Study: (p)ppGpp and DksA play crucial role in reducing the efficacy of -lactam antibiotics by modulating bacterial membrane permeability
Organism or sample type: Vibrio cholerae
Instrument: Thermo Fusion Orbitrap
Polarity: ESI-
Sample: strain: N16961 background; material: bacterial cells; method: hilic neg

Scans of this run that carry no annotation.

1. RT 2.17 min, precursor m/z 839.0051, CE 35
70.9456 100
72.9426 70
87.9721 65
125.9459 62
140.9753 86
142.9723 92
408.9873 42
409.9845 63
428.3167 46
446.6512 52
462.9885 57
463.6548 49
464.3221 60
481.9886 45

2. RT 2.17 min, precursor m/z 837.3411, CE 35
70.9456 61
72.9426 34
87.9721 75
123.9487 41
140.9756 100
142.9724 76
193.9790 34
195.9755 76
301.9809 33
355.9840 47
409.9850 54
462.9895 76
481.3197 33
481.9876 32

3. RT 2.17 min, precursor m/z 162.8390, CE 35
65.8852 14
67.0833 13
69.0478 14
112.9088 17
113.0887 12
119.0498 17
162.8385 100

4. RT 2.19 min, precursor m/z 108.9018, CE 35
62.3619 14
62.5184 14
66.7856 16
108.9016 100

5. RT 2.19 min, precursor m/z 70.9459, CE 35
51.1526 85
66.4701 100

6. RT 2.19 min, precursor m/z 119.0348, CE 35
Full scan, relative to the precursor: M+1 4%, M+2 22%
59.0135 100

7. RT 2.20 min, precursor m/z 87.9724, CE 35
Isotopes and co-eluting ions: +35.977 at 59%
53.1222 88
53.2341 93
56.8035 99
59.5613 85
63.8779 95
65.7311 88
66.3596 78
75.7412 82
79.7110 87
85.1795 100

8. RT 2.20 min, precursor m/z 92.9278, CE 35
63.4227 40
72.2592 39
72.8629 36
76.5312 40
85.5157 43
92.9275 100

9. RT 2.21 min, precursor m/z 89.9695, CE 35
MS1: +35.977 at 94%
61.0928 89
61.8591 100
72.5640 93
82.1462 93
85.4289 91
87.1669 88

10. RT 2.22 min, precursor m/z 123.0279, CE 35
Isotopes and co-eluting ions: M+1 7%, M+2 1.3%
78.0345 100
79.0380 54
102.0451 49
116.8846 48
123.0274 97

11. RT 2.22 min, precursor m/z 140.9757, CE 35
56.4792 2
59.0135 100
65.3566 2
74.0913 2
138.4881 2

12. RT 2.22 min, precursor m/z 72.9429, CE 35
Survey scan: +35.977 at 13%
53.7375 100
63.0003 80
69.0351 84
69.7918 86

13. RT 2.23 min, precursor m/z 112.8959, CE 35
51.9226 4
52.8246 4
57.7904 4
62.5622 4
63.6461 4
68.9954 100

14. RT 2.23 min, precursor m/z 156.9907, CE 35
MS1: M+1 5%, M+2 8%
59.0135 100

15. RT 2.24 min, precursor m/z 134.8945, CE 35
57.0221 1
59.0134 1
60.9139 1
65.0142 19
66.0095 6
86.0102 1
92.0251 69
99.9254 45
106.0279 2
107.0358 3
133.0152 2
134.8942 100

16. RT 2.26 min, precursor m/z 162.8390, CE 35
53.5403 5
67.8304 5
82.5066 8
90.5911 6
92.5764 5
107.3039 7
128.0499 6
162.8381 100

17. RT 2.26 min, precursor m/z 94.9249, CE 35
51.3793 43
55.3177 50
55.8469 49
62.7324 51
71.1807 56
72.4535 55
75.8458 50
77.2610 46
79.4710 48
80.5007 48
87.5741 45
89.9871 49
94.9246 100

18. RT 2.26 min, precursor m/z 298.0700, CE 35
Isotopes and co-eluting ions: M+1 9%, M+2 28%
51.9202 23
65.9723 22
92.9273 57
108.9015 100
201.0004 26
224.7959 25
230.1820 27
249.1206 24

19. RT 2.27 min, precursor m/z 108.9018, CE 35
52.0042 31
52.9568 34
74.0909 35
108.9015 100

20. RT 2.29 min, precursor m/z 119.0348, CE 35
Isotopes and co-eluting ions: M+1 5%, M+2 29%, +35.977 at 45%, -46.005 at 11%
59.0135 100

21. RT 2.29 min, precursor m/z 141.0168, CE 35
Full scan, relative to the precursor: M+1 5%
59.0135 100
72.7363 1

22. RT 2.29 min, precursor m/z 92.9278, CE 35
59.0134 79
65.0140 100
65.9981 67
86.0292 49

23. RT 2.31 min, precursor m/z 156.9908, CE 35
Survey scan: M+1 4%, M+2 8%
59.0135 100

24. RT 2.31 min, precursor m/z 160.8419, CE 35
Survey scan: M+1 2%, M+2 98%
59.0134 19
71.0133 13
87.0082 12
99.0081 9
160.8417 100

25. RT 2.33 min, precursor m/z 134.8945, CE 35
65.0142 26
66.0094 9
92.0251 100
99.9254 9
106.0281 2
107.0359 1
133.0152 2
134.8942 21

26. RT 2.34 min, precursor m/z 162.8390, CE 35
61.9879 9
75.9169 7
89.0239 16
106.8864 8
139.9490 7
162.8386 100

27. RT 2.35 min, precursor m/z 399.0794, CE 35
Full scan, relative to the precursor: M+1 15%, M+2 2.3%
111.0196 100
112.0230 2
155.0094 48

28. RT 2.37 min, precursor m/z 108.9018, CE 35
62.2250 91
73.2507 82
79.1121 83
91.3933 91
104.4119 100

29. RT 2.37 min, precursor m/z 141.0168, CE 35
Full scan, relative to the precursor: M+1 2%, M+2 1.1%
59.0135 100

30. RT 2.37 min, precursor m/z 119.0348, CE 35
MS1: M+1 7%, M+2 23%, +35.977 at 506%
59.0135 100

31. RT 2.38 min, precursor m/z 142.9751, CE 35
59.0135 100
69.9433 1
78.8916 1

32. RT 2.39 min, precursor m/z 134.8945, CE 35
65.0142 25
66.0094 9
92.0251 100
99.9254 6
106.0281 2
107.0360 2
133.0152 3
134.8942 17

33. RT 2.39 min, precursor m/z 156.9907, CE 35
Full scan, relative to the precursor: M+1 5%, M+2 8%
59.0135 100

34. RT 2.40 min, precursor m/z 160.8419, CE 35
59.0134 24
65.9702 11
71.0134 16
87.0083 15
99.0083 23
117.9355 10
128.0836 13
132.8601 13
134.9227 9
160.8417 100

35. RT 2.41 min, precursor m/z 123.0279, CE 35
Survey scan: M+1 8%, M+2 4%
56.4171 100
59.8221 86
65.9223 87
71.3275 84
84.0820 89

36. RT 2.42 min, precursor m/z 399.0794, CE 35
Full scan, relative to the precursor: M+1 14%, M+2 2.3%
111.0196 100
112.0230 1
155.0094 49
156.0126 1

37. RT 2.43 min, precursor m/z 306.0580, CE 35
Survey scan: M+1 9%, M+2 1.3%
61.9880 100
94.9246 2
135.0306 2

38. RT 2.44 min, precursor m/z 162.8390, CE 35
68.0152 6
89.0240 100
119.0352 7
149.9801 6
149.9978 9
150.0064 9
162.8386 64

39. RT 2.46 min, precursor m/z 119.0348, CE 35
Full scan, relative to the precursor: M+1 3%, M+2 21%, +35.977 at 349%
59.0135 100

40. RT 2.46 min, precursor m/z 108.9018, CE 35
52.6720 100
52.7998 92
53.5130 82
87.4449 84
88.2688 84

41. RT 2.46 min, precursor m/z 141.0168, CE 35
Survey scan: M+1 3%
59.0135 100
87.0698 1
116.8441 1

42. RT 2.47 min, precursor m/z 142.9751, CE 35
52.0590 2
59.0135 100
68.9410 1
110.9344 1

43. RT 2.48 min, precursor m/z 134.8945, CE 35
65.0142 26
66.0094 9
92.0251 100
99.9254 5
106.0282 2
107.0360 2
133.0152 2
134.8942 13

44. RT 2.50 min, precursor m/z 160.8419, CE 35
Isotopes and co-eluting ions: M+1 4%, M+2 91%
51.0770 16
59.0133 33
71.0134 26
87.0083 45
102.8592 15
115.0578 16
160.8417 100

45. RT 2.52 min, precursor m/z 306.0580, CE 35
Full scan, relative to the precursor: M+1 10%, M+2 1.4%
61.9880 100
94.9245 2
135.0304 2

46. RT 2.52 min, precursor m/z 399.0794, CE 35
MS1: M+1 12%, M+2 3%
68.9589 2
73.9795 1
111.0196 100
112.0228 2
155.0093 42
327.0767 2

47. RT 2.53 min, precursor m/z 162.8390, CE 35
62.9957 14
89.0241 97
92.9721 13
143.9134 13
149.9755 16
149.9989 16
150.0084 19
150.0162 13
150.0240 13
162.8386 100

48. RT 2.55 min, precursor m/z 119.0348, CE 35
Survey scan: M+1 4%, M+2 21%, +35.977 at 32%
59.0135 100

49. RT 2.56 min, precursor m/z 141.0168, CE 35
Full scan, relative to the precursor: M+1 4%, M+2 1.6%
52.5672 1
52.9985 1
54.6528 1
55.2386 1
55.3149 1
59.0135 100
85.2922 1
101.4314 1
108.3651 1
126.9695 1

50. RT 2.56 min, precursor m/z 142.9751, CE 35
59.0135 100
60.9342 1
68.0201 1
91.9260 1
137.0096 1

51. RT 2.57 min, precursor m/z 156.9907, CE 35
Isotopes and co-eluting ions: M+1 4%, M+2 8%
59.0135 100

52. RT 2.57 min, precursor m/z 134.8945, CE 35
65.0142 24
66.0094 9
92.0251 100
99.9254 4
106.0281 2
107.0359 2
133.0152 3
134.8942 9

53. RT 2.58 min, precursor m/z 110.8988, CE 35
67.7044 100
69.7407 76
96.7719 86
96.9512 74

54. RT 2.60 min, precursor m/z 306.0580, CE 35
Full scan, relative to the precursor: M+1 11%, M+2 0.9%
61.9880 100
94.9245 1
135.0307 1

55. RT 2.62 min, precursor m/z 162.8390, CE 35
68.9982 21
69.0055 20
74.0197 22
89.0239 39
96.0356 19
149.9989 26
150.0079 29
162.8384 100

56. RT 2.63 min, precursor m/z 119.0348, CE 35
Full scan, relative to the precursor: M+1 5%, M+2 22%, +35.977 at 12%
59.0135 100

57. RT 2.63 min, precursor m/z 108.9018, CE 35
57.7102 96
58.4758 89
79.7992 100
85.4280 88
85.9512 85
89.6450 87
91.9453 81

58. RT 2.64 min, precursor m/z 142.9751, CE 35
55.3893 1
55.4368 1
59.0135 100
61.1022 1
69.3478 1
74.2112 1
78.7156 1
107.2735 2
112.8671 2
114.2349 2
115.1775 1
123.5357 2

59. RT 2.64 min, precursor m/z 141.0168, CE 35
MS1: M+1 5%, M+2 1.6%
50.7337 1
56.9918 1
57.7165 1
59.0135 100
62.1068 1
62.1699 1
80.2514 2
98.2381 1
128.0538 1
137.3764 1

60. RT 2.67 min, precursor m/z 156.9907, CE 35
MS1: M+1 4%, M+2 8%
59.0135 100

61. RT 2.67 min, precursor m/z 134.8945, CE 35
65.0142 25
66.0094 9
92.0251 100
99.9254 3
106.0281 2
107.0359 1
133.0151 2
134.8942 8

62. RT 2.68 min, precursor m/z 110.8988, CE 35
51.0173 100
101.0717 95
103.0420 90

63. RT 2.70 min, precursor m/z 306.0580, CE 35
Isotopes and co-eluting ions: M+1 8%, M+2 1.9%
61.9880 100
94.9245 1
135.0305 2

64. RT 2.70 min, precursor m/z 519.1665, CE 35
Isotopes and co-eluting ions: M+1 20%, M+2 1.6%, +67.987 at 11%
59.9418 2
68.9648 2
89.0240 43
90.0271 4
142.0495 2
147.1766 2
202.0717 3
232.0824 2
268.7432 2
274.0929 100
275.0963 83
276.0988 3
309.2268 2
333.2426 2

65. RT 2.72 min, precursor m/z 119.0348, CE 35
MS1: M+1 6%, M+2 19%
59.0135 100

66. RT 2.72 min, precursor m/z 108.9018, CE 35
53.3677 86
57.1554 95
59.7102 100
105.0855 87

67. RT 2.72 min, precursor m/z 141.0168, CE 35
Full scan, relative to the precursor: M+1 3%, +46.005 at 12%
59.0135 100
71.5101 1
79.1622 1
111.6584 1

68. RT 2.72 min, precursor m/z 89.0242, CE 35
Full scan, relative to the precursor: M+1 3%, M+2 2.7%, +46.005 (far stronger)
58.2552 12
59.0133 13
59.1903 15
60.2209 11
62.6871 13
75.6304 11
75.8290 10
76.8466 12
80.6605 11
89.0240 100

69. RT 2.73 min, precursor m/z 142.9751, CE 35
59.0135 100
60.0169 2
78.1028 2

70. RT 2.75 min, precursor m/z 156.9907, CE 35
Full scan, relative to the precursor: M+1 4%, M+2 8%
59.0135 100

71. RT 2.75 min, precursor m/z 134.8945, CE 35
65.0142 25
66.0094 9
75.0084 3
92.0250 100
99.9254 6
106.0280 2
107.0357 1
133.0151 2
134.8942 16

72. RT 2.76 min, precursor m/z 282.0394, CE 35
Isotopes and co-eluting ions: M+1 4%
59.0134 3
61.9880 1
73.0290 2
96.1172 1
108.0200 11
110.0243 3
111.0197 3
135.0304 4
151.0257 100
152.9953 2
198.9566 1
231.1717 1
244.0658 5
244.1303 2

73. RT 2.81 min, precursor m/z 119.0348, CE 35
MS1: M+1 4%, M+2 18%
59.0135 100

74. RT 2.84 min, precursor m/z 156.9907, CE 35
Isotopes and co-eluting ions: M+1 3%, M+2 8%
59.0135 100

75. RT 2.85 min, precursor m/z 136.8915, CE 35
66.0345 12
93.0455 91
99.9254 39
101.9239 5
136.8914 100

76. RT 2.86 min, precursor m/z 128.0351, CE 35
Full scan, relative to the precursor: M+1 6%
51.0487 8
59.9713 8
76.0218 8
80.0843 7
119.1448 7
128.0349 100

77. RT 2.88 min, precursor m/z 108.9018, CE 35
50.7388 63
84.5635 71
95.8402 65
97.7012 69
99.9843 72
108.9015 100

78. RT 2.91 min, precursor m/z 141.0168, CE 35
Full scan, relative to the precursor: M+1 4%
52.3957 1
57.9569 1
59.0135 100
61.2252 1
82.6549 1
83.7485 2

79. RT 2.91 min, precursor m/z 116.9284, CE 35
59.0135 1
73.0292 100
99.0084 7
99.9254 2
116.9282 2

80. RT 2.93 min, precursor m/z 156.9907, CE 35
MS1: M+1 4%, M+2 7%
59.0135 100

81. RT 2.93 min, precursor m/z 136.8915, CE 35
55.8931 15
78.0956 15
93.0341 35
93.0453 32
99.9253 32
136.8911 100

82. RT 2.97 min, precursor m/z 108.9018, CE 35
53.0316 86
62.9680 94
68.3019 90
68.4551 100
71.2552 80
93.1201 77
97.7061 73

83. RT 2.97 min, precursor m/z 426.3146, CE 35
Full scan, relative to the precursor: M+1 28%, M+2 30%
59.0135 100
60.9927 16
61.9879 18
67.9807 15
68.9527 13
232.9440 13
267.0728 50

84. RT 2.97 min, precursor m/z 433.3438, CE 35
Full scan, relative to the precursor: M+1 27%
53.0672 9
59.0134 12
127.8858 8
174.0354 8
267.0737 14
374.2444 100
388.6896 9

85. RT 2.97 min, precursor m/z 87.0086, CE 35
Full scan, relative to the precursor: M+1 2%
67.5956 100
69.3620 86

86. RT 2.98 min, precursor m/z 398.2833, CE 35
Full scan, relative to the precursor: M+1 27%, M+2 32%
59.0135 100
135.0305 2
267.0733 10
325.0328 2

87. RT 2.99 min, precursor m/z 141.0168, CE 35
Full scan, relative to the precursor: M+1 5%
52.3894 1
54.0210 1
59.0135 100
107.2681 1
117.6610 1
138.8089 1

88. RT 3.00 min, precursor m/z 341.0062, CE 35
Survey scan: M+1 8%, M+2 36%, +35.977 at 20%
71.0831 2
74.8998 1
92.0248 3
117.0188 2
135.0308 100
136.0338 1
144.8479 1
145.1377 1
149.0466 1
159.9159 1
267.0732 81
268.0767 2
281.2477 2

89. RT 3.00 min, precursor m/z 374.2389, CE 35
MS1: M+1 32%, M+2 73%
59.0135 100
68.0244 10
91.0676 8
221.1201 9
221.1331 8
308.1792 8
348.0694 8
374.2444 49

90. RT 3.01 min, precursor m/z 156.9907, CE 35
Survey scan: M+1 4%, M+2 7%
59.0135 100

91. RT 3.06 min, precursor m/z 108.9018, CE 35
52.0879 96
53.9738 97
56.6942 85
66.8779 93
104.1240 100
